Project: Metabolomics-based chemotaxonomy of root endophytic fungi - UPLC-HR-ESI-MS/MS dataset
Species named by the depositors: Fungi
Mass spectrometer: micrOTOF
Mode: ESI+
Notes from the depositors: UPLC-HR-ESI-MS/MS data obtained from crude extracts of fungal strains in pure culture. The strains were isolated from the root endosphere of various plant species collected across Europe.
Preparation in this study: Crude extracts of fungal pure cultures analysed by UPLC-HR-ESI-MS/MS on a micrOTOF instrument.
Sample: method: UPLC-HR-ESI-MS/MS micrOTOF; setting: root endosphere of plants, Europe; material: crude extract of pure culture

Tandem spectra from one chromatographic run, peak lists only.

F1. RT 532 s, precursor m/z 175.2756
106.0716 = 702, 108.0826 = 864, 119.0850 = 999,
125.0986 = 324, 131.0711 = 621

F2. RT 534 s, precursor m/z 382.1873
102.1320 = 999, 109.1018 = 839, 121.0614 = 999,
142.0682 = 799, 163.1443 = 879, 172.0229 = 719,
175.1104 = 639, 177.0403 = 999, 199.1371 = 958,
231.1607 = 679

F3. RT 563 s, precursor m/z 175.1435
98.0845 = 666, 98.0908 = 999, 98.0971 = 666,
100.0631 = 394, 100.0694 = 818, 100.0758 = 757,
100.0821 = 303, 155.8858 = 242

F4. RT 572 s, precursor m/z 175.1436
95.0824 = 483, 95.0886 = 999, 95.0948 = 902,
97.0869 = 774, 97.0932 = 644, 105.0667 = 677,
105.0732 = 516, 107.0813 = 838, 107.0879 = 612,
115.0856 = 516, 115.0924 = 935, 115.0992 = 709,
119.0781 = 580, 119.0850 = 709

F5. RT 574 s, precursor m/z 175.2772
103.0454 = 999, 105.0537 = 303, 114.0863 = 424,
117.0699 = 394, 118.0753 = 409, 119.0850 = 787,
120.0434 = 288, 131.0857 = 363, 133.0929 = 257,
164.0785 = 363

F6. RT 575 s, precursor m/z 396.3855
105.0732 = 883, 121.0614 = 999, 131.0857 = 465,
192.0142 = 581, 193.0452 = 488, 209.1268 = 465,
210.0462 = 488, 211.0323 = 604

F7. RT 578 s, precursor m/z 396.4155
102.1256 = 426, 121.0475 = 470, 121.0754 = 529,
192.0230 = 999, 210.0278 = 367, 222.1636 = 382,
232.1757 = 367, 261.0877 = 588, 261.1185 = 353

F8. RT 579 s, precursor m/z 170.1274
105.0732 = 844, 119.0781 = 999

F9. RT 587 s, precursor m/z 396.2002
119.0850 = 999, 120.0921 = 560, 121.0754 = 707,
133.1003 = 585, 157.0137 = 779, 157.0853 = 512,
175.1440 = 487, 192.0230 = 609, 207.9529 = 658,
210.0370 = 731, 216.0998 = 853, 235.1366 = 658,
249.1289 = 512, 251.2082 = 390

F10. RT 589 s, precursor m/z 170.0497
105.0667 = 885, 140.0618 = 999, 151.0786 = 799

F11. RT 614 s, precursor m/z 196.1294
167.9820 = 666, 167.9902 = 999, 167.9984 = 666

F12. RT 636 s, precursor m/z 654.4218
100.1076 = 313, 186.1457 = 907, 196.1282 = 561,
197.1257 = 383, 210.1475 = 837, 214.1344 = 999,
228.1578 = 599, 314.1872 = 346, 328.2094 = 621,
411.6667 = 389, 411.6924 = 519, 411.7698 = 238,
427.2620 = 259, 649.8920 = 281

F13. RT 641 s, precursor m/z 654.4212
156.9421 = 340, 186.1457 = 456, 196.1105 = 601,
197.1257 = 630, 210.1475 = 999, 211.1615 = 320,
214.1344 = 534, 214.1715 = 349, 228.1482 = 902,
411.6667 = 970, 411.6924 = 815, 411.7698 = 582,
649.8596 = 737, 649.9891 = 349

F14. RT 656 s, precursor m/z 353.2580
95.0762 = 520, 95.0824 = 985, 95.0886 = 766,
96.0821 = 807, 96.0883 = 999, 96.0945 = 575,
184.9605 = 561, 184.9691 = 643, 222.0216 = 835,
222.0311 = 985, 222.0406 = 561, 254.0043 = 534,
254.0144 = 766, 254.0245 = 643

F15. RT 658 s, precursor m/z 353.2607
96.0821 = 571, 144.9670 = 666, 159.0493 = 571,
167.1352 = 761, 167.9820 = 809, 168.9960 = 619,
169.0207 = 571, 171.9646 = 571, 185.1246 = 642,
191.9790 = 595, 199.1460 = 690, 224.0229 = 999,
226.0331 = 619, 256.8870 = 690

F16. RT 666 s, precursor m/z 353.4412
95.0700 = 416, 95.0762 = 666, 95.0824 = 999,
95.0886 = 947, 95.0948 = 535, 97.0932 = 385,
97.0995 = 274, 109.0885 = 290, 109.0951 = 622,
109.1018 = 634, 109.1084 = 325, 110.0991 = 274,
110.1058 = 274, 222.0311 = 345

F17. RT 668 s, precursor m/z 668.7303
96.0821 = 331, 123.1246 = 341, 196.1194 = 341,
210.1475 = 999, 225.0412 = 400, 228.1482 = 618,
229.1662 = 336, 240.2379 = 796, 315.2802 = 356,
337.1638 = 410, 339.1843 = 465, 411.6667 = 435,
411.6924 = 336, 649.8920 = 376

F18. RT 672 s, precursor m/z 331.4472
95.0762 = 573, 95.0824 = 999, 95.0886 = 860,
95.0948 = 495, 109.1018 = 764, 114.0998 = 321,
121.0545 = 278, 123.1105 = 460, 137.0788 = 226,
157.1092 = 235, 158.9853 = 895, 165.1460 = 217,
173.1242 = 226, 175.0684 = 252

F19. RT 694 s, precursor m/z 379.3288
95.0762 = 728, 95.0824 = 999, 95.0886 = 856,
95.0948 = 685, 97.0932 = 757, 97.0995 = 685,
107.0813 = 599, 107.0879 = 542, 109.0885 = 542,
109.0951 = 871, 109.1018 = 657, 157.0933 = 728,
157.1012 = 685, 159.1134 = 585

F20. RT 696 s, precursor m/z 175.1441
125.1554 = 999

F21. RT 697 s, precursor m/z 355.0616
95.0762 = 330, 95.0824 = 412, 97.0932 = 706,
97.0995 = 999, 97.1057 = 687, 109.0951 = 367,
109.1018 = 440, 149.1178 = 321, 149.1256 = 422,
149.1566 = 312, 149.1644 = 312, 154.0438 = 312,
164.0704 = 312, 242.1514 = 321

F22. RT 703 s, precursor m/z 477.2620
107.0945 = 409, 169.0207 = 659, 169.0290 = 556,
171.0082 = 477, 171.0165 = 443, 183.0308 = 488,
183.0394 = 579, 209.1268 = 443, 395.1862 = 534,
395.1989 = 772, 395.2115 = 760, 395.2241 = 522,
411.6667 = 863, 411.6924 = 999

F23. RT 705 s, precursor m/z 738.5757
95.0762 = 278, 276.2643 = 212, 411.6667 = 396,
411.6924 = 603, 411.7698 = 245, 467.3747 = 363,
474.3618 = 528, 475.3583 = 306, 649.8596 = 358,
734.5882 = 999, 735.5009 = 278, 735.5870 = 594,
736.5864 = 339, 736.6381 = 273

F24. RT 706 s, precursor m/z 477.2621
183.0308 = 413, 200.9966 = 442, 311.1551 = 423,
395.1862 = 423, 395.1989 = 711, 395.2115 = 960,
395.2241 = 845, 395.2367 = 500, 397.2089 = 423,
411.6667 = 999, 411.6924 = 653, 415.2050 = 461,
415.2180 = 490, 415.2309 = 442

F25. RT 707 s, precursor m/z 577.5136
95.0824 = 599, 95.0886 = 749, 95.0948 = 490,
122.0698 = 360, 122.0768 = 360, 130.1638 = 350,
135.1081 = 619, 135.1154 = 609, 135.1228 = 400,
147.1082 = 490, 147.1160 = 519, 411.6667 = 759,
411.6924 = 999, 411.7698 = 440

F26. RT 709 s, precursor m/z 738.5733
135.1081 = 504, 155.1018 = 590, 162.1157 = 390,
259.2336 = 400, 276.2643 = 657, 309.2758 = 561,
411.6667 = 837, 411.6924 = 837, 411.7698 = 533,
479.3546 = 457, 649.8596 = 647, 649.9891 = 419,
734.5882 = 866, 735.5870 = 999

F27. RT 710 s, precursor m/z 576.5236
171.0331 = 450, 227.0176 = 524, 247.0382 = 425,
318.0264 = 462, 356.0809 = 475, 383.1587 = 612,
383.1711 = 512, 384.1539 = 475, 384.1663 = 524,
411.6667 = 949, 411.6924 = 999, 411.7698 = 849,
412.1436 = 500, 413.1499 = 524

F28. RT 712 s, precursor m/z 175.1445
95.0762 = 724, 95.0824 = 724, 95.0886 = 350,
103.0519 = 649, 105.0667 = 500, 107.0879 = 549,
116.9531 = 450, 119.0850 = 575, 129.0576 = 824,
133.1003 = 999

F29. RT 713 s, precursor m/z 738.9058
210.1291 = 564, 210.1383 = 994, 210.1475 = 999,
210.1567 = 463, 276.2431 = 486, 276.2537 = 787,
276.2643 = 720, 411.6667 = 536, 411.6924 = 447,
734.5710 = 764, 734.5882 = 764, 734.6054 = 564,
735.5870 = 497, 735.6042 = 463

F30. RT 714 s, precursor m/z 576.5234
95.0824 = 358, 95.0886 = 423, 121.0894 = 358,
121.0964 = 500, 165.0888 = 369, 165.0970 = 445,
218.1024 = 423, 411.2158 = 434, 411.6667 = 999,
411.6924 = 695, 411.7698 = 608, 414.1187 = 467,
414.1316 = 684, 414.1445 = 597

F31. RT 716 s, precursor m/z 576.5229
95.0824 = 416, 95.0886 = 427, 95.0948 = 343,
151.1411 = 312, 181.0514 = 500, 181.0599 = 572,
196.1193 = 395, 260.2162 = 333, 260.2264 = 375,
276.2854 = 333, 309.2646 = 333, 411.6667 = 874,
411.6924 = 999, 411.7698 = 541

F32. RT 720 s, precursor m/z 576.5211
95.0700 = 437, 95.0762 = 524, 95.0824 = 624,
95.0886 = 425, 125.1128 = 437, 147.1082 = 462,
147.1160 = 475, 262.2383 = 450, 262.2486 = 562,
323.2805 = 487, 323.2920 = 549, 411.6667 = 999,
411.6924 = 899, 411.7698 = 749

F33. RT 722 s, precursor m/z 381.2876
95.0824 = 644, 97.0995 = 806, 105.0667 = 967,
105.0732 = 677, 117.0630 = 806, 121.0964 = 999,
121.1034 = 774, 123.1175 = 709, 155.9017 = 644,
171.9896 = 677, 231.0834 = 774, 313.2086 = 870,
322.3335 = 774, 322.3448 = 741

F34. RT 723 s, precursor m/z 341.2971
95.0948 = 735, 95.1010 = 999, 95.1072 = 970,
98.9607 = 911, 98.9670 = 735, 117.0081 = 881,
117.0150 = 852, 167.9902 = 617, 176.9473 = 646,
177.1163 = 793, 177.1248 = 793, 184.1064 = 970,
184.1150 = 881, 258.0998 = 646

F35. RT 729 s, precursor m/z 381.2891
95.0762 = 597, 95.0824 = 775, 103.1228 = 865,
103.1293 = 999, 107.0747 = 537, 107.0813 = 820,
107.0879 = 611, 110.0991 = 641, 110.1058 = 820,
123.1105 = 537, 123.1175 = 492, 157.1092 = 477,
248.2475 = 671, 248.2575 = 477

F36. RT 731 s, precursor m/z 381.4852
95.0824 = 575, 95.0886 = 506, 96.0758 = 684,
96.0821 = 999, 96.0883 = 848, 97.0932 = 575,
97.0995 = 547, 97.1057 = 506, 97.1120 = 493,
109.0951 = 547, 109.1018 = 753, 109.1084 = 520,
237.1471 = 465, 237.1568 = 452

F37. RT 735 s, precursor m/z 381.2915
102.1256 = 999, 121.0545 = 293, 125.1270 = 284,
145.0587 = 215, 145.1046 = 207, 169.1281 = 207,
171.1079 = 207, 184.9951 = 207, 191.1527 = 190,
199.1460 = 344, 215.9971 = 301, 223.1397 = 172,
251.1680 = 388, 252.1755 = 362

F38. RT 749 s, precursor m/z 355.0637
95.0576 = 657, 97.0995 = 605, 145.9704 = 605,
145.9781 = 999, 145.9858 = 683, 172.0396 = 552,
195.0446 = 683, 195.0535 = 552, 233.8528 = 552,
256.0225 = 552, 266.9803 = 868, 266.9907 = 841,
324.9614 = 579, 324.9728 = 657

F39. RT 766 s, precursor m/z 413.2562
102.1192 = 241, 107.9638 = 208, 123.1105 = 208,
137.1309 = 241, 145.0893 = 200, 158.9773 = 200,
199.1550 = 166, 241.0260 = 708, 242.0328 = 225,
252.9628 = 241, 253.1446 = 108, 383.2706 = 225,
411.6667 = 999, 411.6924 = 733

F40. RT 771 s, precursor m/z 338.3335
95.0762 = 460, 95.0824 = 523, 97.0870 = 531,
97.0932 = 999, 97.0995 = 851, 100.0694 = 554,
107.0747 = 484, 111.0742 = 453, 111.0943 = 484,
121.0964 = 780, 121.1034 = 679, 125.0915 = 515,
125.0986 = 570, 163.1443 = 484

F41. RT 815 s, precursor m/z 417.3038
117.9718 = 173, 121.0964 = 211, 128.0567 = 163,
149.0170 = 221, 157.1410 = 250, 158.1136 = 230,
158.9853 = 259, 169.1033 = 317, 252.9729 = 202,
377.1530 = 240, 411.6667 = 768, 411.6924 = 999,
411.7698 = 500, 415.3733 = 163
